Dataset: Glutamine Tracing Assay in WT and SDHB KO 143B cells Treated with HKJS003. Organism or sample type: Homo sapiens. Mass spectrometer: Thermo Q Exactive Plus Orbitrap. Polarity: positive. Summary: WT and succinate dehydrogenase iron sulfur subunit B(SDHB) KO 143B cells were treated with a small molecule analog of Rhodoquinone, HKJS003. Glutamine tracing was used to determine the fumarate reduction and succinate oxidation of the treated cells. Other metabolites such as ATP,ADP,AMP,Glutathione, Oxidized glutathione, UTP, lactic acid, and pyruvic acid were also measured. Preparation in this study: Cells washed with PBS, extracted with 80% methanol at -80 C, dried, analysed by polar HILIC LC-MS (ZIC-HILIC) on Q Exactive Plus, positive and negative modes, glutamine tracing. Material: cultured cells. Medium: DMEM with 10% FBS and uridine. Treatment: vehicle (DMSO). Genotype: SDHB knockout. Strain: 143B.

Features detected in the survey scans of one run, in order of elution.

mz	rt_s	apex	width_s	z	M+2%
113.060	551	3.2e4	10	-	-
145.063	552	2.7e5	11	-	-
80.050	552	1.8e5	21	-	-
184.054	552	1.6e5	9	-	-
757.089	552	1.5e5	11	-	-
616.152	552	1.2e5	13	-	-
810.015	552	7.8e4	10	-	-
131.053	552	4.5e4	11	-	-
87.049	552	4.1e4	9	-	-
163.112	552	3.9e4	11	-	-
292.982	552	3.8e4	7	-	-
74.095	554	1.2e5	20	-	-
228.171	554	8.4e4	11	-	-
115.070	554	7.4e4	24	-	-
114.055	554	7.2e4	14	-	-
111.044	554	6.6e4	11	-	-
85.042	554	4.8e4	40	-	-
260.053	555	1.7e5	10	-	-
426.991	555	9.9e4	16	-	-
183.992	555	8.6e4	9	-	-
646.044	555	7.5e4	10	-	-
157.097	555	5.5e4	62	-	-
632.075	555	5.3e4	11	-	-
237.185	555	4.0e4	14	-	-
208.133	555	3.6e4	25	-	-
131.156	555	3.6e4	19	-	-
262.103	557	9.2e4	30	-	-
213.094	557	5.1e4	9	-	-
340.028	558	1.0e5	12	-	-
91.054	558	6.6e4	19	-	-
276.119	558	6.5e4	11	-	-
261.079	558	5.2e4	10	-	-
482.405	558	5.1e4	11	-	-
126.078	558	4.2e4	12	-	-
830.993	558	3.9e4	6	-	-
420.332	558	3.4e4	14	-	-
127.123	558	3.0e4	14	-	-
532.440	558	3.0e4	12	-	-
288.147	560	1.8e5	12	-	-
107.079	560	8.8e4	29	-	-
